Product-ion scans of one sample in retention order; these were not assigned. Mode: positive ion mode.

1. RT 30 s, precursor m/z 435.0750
abundant at m/z 229.032.
less abundant at m/z 179.049 162.022 127.039.
low abundance at m/z 271.060 233.060 231.084 231.037 230.035 144.014 116.018 76.022.

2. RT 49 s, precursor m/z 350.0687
abundant at m/z 203.021 157.026 143.010.
less abundant at m/z 295.033 267.002 248.994 240.039 226.025 219.033 217.036 214.021 210.029 209.034 205.017 196.012 194.017 191.022 190.032 189.005 182.014 176.016 173.012 168.001 166.002 162.018 158.995 157.000 155.010 153.012 148.020 146.005 144.010 134.005 124.997 120.008 111.003.

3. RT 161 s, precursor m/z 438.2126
abundant at m/z 327.122 299.125 149.061 147.043 137.059.
less abundant at m/z 359.147 341.139 330.136 329.138 311.128 297.114 285.110 279.100 273.114 273.062 253.085 241.086 197.078 187.073 181.086 179.071 175.076 163.074 162.069 161.059 151.074 150.066 125.060 119.051.
low abundance at m/z 328.130 265.085 247.076 213.092 205.080 143.052 107.049.

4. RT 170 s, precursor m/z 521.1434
abundant at m/z 271.062.
less abundant at m/z 521.146 389.103 323.075 314.075.
low abundance at m/z 380.099 272.059 258.065 248.052 227.050.

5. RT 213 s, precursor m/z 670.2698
abundant at m/z 622.027.
less abundant at m/z 623.037 538.197 409.158.
low abundance at m/z 670.270 668.261 651.257 650.248 624.028 540.010 539.207 521.211 520.201 463.175 411.155 410.162 390.135 331.159 313.137 289.074 271.066 261.091 233.079 207.105 203.072 186.062 181.089 158.063 149.077 137.059 127.040 85.030.

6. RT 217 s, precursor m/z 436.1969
abundant at m/z 303.013 271.061 161.059.
less abundant at m/z 327.124 325.107 285.113 272.064 221.080 203.071 195.065 162.065 149.058 147.045 137.059.
low abundance at m/z 345.138 328.125 326.112 309.112 304.016 297.112 286.116 273.065 267.100 253.085 233.079 207.101 204.073 196.069 179.068 163.074 151.077 150.065 138.065 131.049 121.064 119.050.

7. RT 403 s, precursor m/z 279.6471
abundant at m/z 184.074 124.999.
less abundant at m/z 240.099 228.980 216.981 198.962 190.961 180.956 172.953 166.056 162.946 154.942 150.037 149.012 136.935 104.106 98.981 86.097.
low abundance at m/z 161.012.

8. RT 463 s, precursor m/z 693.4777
abundant at m/z 693.475.
low abundance at m/z 513.355 184.075.

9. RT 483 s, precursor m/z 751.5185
abundant at m/z 751.519.
low abundance at m/z 493.389 291.228 184.073 133.086 89.061.

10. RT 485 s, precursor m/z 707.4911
abundant at m/z 707.492.
low abundance at m/z 564.442 365.106.

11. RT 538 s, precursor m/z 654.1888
abundant at m/z 596.168 595.170 594.169.
less abundant at m/z 597.171 494.155 337.107.
low abundance at m/z 654.183 595.104 524.142 522.136 521.140 520.138 496.148 495.154 338.110 338.082.

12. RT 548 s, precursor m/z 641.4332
abundant at m/z 641.434.
less abundant at m/z 638.292 578.272.
low abundance at m/z 639.309 303.138.

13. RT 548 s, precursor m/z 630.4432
abundant at m/z 575.267.
less abundant at m/z 607.291 547.274.
low abundance at m/z 628.420 627.924 627.420 603.265 589.244 579.265 576.273 575.173 529.222 519.218 506.230 501.234 475.205 474.207 473.201 447.290 447.218 389.255.

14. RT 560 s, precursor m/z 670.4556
abundant at m/z 670.454.
less abundant at m/z 667.404.
low abundance at m/z 668.414 575.499 365.107.

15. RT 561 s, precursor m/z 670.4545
abundant at m/z 670.455.
low abundance at m/z 668.412 667.407 622.025 575.501 365.110.

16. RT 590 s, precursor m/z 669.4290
abundant at m/z 669.426.
less abundant at m/z 667.404 575.501.
low abundance at m/z 647.432 646.938 646.417 622.035 573.493 311.291.

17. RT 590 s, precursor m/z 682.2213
abundant at m/z 624.200 622.201 520.133.
less abundant at m/z 682.220 625.206 623.204 522.132 521.135.
low abundance at m/z 649.182 645.625 624.130 623.127 622.077 621.190 606.173 582.156 552.162 523.135 523.072 496.156 495.146 494.152 365.109 203.052.

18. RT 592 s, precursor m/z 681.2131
abundant at m/z 681.216 622.201.
less abundant at m/z 625.203 624.200 623.202 522.134 521.136 520.133 365.103.
low abundance at m/z 653.176 606.166 594.217 545.460 524.141 523.146 496.154 495.151 494.152.

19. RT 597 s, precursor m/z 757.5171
abundant at m/z 757.519.
low abundance at m/z 755.459 754.518 679.458 631.561 389.251 184.073.

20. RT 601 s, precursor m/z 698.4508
abundant at m/z 698.453.
less abundant at m/z 675.442 575.504 262.254.
low abundance at m/z 696.544 675.948 602.536 601.517 599.499 598.487 597.484 576.512 573.491 518.486 516.480 504.479 384.326 365.107 280.266 263.253 250.253 203.053 184.077.

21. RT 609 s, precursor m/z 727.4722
abundant at m/z 727.471.
less abundant at m/z 599.500.
low abundance at m/z 704.978 704.473 649.406 604.542 603.536 601.513 600.506 365.105 263.232 148.997 109.102.

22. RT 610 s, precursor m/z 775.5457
abundant at m/z 184.074.
less abundant at m/z 505.337 389.253 336.265 335.258 175.133 117.091.
low abundance at m/z 738.511 737.499 679.462 622.428 621.427 614.490 563.376 506.330 503.314 448.296 447.290 445.280 371.249 331.215 313.195 293.217 261.219 233.174 177.128 157.121 157.102 147.116 135.120.

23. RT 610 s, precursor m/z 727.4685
abundant at m/z 727.472.
less abundant at m/z 599.506.
low abundance at m/z 725.508 725.440 724.498 705.464 704.970 704.467 605.546 603.529 601.527 600.516 417.252 365.109 341.195 148.999.

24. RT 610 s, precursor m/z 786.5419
abundant at m/z 786.540.
low abundance at m/z 664.620 660.609 659.598 658.589 657.577 505.334 365.098 335.256 186.125 184.074 184.040.

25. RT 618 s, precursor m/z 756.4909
abundant at m/z 756.490.
low abundance at m/z 754.518 734.496 733.995 733.497 632.577 631.573 619.466 533.307 475.291 365.105 337.112 184.072 149.000.

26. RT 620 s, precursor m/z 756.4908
abundant at m/z 756.492.
low abundance at m/z 734.486 733.992 733.479 707.449 632.571 631.567 475.280 184.074 164.010.

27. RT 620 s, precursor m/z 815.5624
abundant at m/z 815.559.
less abundant at m/z 687.626 337.104.
low abundance at m/z 813.515 688.629 674.619 673.612 631.574 563.377 447.287 365.105 338.108 186.128 184.074 157.103 117.093.

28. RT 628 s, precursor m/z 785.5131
abundant at m/z 785.514.
low abundance at m/z 783.567 763.011 664.613 660.608 659.598 658.589 657.584 533.331 365.107 343.287 261.224 184.071 183.040 127.012.

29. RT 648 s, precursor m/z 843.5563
abundant at m/z 843.554.
less abundant at m/z 184.073.
low abundance at m/z 820.556 707.448 649.415 599.484 591.375 533.335 475.295 365.108 337.110.

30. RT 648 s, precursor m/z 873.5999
abundant at m/z 873.603.
low abundance at m/z 737.511 687.627 685.599 679.454 621.418 563.373 447.294 365.106 302.214 184.074.

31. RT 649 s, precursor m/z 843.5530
abundant at m/z 843.555.
less abundant at m/z 184.075.
low abundance at m/z 821.050 820.558 707.453 649.422 599.498 591.374 533.335 476.284 475.282 417.245 365.100 341.198 200.120 87.044.

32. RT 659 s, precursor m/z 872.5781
abundant at m/z 872.575.
low abundance at m/z 870.604 870.091 850.075 823.539 766.504 765.494 708.466 707.455 650.420 649.414 592.378 591.368 533.330 475.290 417.243 366.108 365.108 200.121 184.078 157.120 87.044.

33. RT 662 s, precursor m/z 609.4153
abundant at m/z 609.411.
less abundant at m/z 203.053.
low abundance at m/z 365.104 324.287 310.314.

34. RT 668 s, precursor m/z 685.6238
abundant at m/z 386.341 384.329.
less abundant at m/z 668.613 667.621 513.261 403.373 387.344 105.071.
low abundance at m/z 647.357 626.383 625.377 570.324 569.312 514.254 457.190 404.370 402.356 401.346 385.326 367.306.

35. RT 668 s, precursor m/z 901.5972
abundant at m/z 901.597.
low abundance at m/z 899.621 899.113 881.578 879.588 765.494 707.454 650.409 649.412 591.360 533.326 531.331 475.283 417.248 305.984 203.130 200.120 99.080 87.045.

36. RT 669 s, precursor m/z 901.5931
abundant at m/z 901.598.
low abundance at m/z 899.628 899.118 881.583 879.091 878.585 823.540 765.500 708.467 707.460 650.421 649.409 591.370 533.322 476.281 475.288 418.247 417.249 399.239 229.147 200.120 157.124 99.082 87.045.

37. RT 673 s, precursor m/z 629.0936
abundant at m/z 629.094.
low abundance at m/z 365.106.

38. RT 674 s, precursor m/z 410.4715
abundant at m/z 410.472.
less abundant at m/z 340.361.

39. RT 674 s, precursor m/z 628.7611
abundant at m/z 628.759.
low abundance at m/z 625.383 563.370 365.103.

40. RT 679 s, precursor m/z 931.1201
abundant at m/z 931.121.
low abundance at m/z 929.139 928.637 928.133 882.587 881.587 824.562 823.534 765.504 708.460 707.452 650.412 649.412 591.367 533.331 475.279 417.246 365.106 206.141 200.121 157.121 99.084 87.044.

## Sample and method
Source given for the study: food metagenome
Mass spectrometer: maXis
Preparation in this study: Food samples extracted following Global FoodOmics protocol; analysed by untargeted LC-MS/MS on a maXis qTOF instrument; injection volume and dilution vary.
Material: strawberry, self picked from field, washed and refrigerated
Method: dilution 1x
Title: GFOP - subsets - Qemistree
Tags: food, global foodomics
